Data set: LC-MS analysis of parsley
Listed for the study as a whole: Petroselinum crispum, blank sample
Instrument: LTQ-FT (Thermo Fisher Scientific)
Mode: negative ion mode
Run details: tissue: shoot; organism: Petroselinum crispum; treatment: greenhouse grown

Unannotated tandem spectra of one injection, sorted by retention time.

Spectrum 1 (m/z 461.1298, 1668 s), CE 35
strong (>30%): 417.2261
medium (5-30%): 285.0919 443.0898

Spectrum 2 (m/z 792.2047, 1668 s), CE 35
strong (>30%): 279.1346 553.9194 598.5888 630.0884 732.4263 774.5711
medium (5-30%): 443.4365 459.0003 462.3744 495.9326 530.2892 536.1513 553.0904 566.0661 603.9547 612.0544 620.3826 700.1379 748.0904

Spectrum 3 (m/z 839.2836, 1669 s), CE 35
strong (>30%): 443.2665 500.2353 674.8513 689.1862 795.3397 821.2051
medium (5-30%): 354.2801 358.8640 579.5029 669.5211 718.0356 719.3434 735.4926 753.0241 794.3170 818.5226

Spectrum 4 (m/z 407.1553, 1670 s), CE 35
strong (>30%): 361.2376
medium (5-30%): 227.1841 273.1973 277.0433 301.8817 335.2046 347.1994 363.1917 389.0308
weak (<5%): 307.2231 317.2104

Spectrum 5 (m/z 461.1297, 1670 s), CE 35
strong (>30%): 417.1877
medium (5-30%): 285.1194 443.1223

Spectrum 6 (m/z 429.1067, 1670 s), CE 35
strong (>30%): 174.9809 369.1480 411.1699
medium (5-30%): 129.0868 130.8574 145.0699 157.0663 173.0616 252.9933 262.9978 296.2260 311.1086 345.1592 366.7477 367.3531 382.1700 393.0590
weak (<5%): 191.0533 292.9377 328.0746 380.4500

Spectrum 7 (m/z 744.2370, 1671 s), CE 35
strong (>30%): 348.0538 699.4217
medium (5-30%): 557.1447 624.2593 656.4616 700.4340 710.0229
weak (<5%): 579.4849 683.1172 725.6140

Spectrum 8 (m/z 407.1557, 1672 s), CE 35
strong (>30%): 361.2223 363.1866
medium (5-30%): 125.1125 160.9970 192.8396 197.0377 209.2526 253.1776 273.0138 275.1147 289.0137 301.9053 306.2251 307.2443 315.3015 327.0648 329.3886 331.1889 335.4048 343.2150 347.0504 359.4163

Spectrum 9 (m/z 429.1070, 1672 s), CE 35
strong (>30%): 369.1771 411.2002
medium (5-30%): 157.1462 161.0472 172.9864 174.9378 179.1323 233.0413 252.8940 265.1381 267.1357 293.3021 311.0569 365.1023 367.2509 382.1201 382.8869 393.3116
weak (<5%): 290.1402 323.1131 399.3348

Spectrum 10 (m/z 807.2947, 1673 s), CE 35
strong (>30%): 790.1932
medium (5-30%): 285.1436 304.7852 319.0717 359.2787 406.3878 429.0701 448.2241 528.3517 536.1441 538.2235 565.1224 569.1775 588.1765 630.2470 653.0366 700.1954 734.1492 748.3521 762.6183 765.8250 789.5747

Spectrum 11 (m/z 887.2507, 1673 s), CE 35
strong (>30%): 443.1025 444.0839 717.4500 725.9891 814.8834 844.2208
medium (5-30%): 310.0476 482.0714 525.2367 548.2554 563.7874 691.3427 734.0933 766.9104 798.5744 800.9201 865.9012 866.8397 869.8494

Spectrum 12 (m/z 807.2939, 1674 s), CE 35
strong (>30%): 526.8746 570.1072 646.0262 668.4849 744.2952 746.2981 749.3315 763.4427 766.2768 771.6083 790.3221
medium (5-30%): 424.8956 443.4902 508.9933 586.3138 628.1129 653.1706
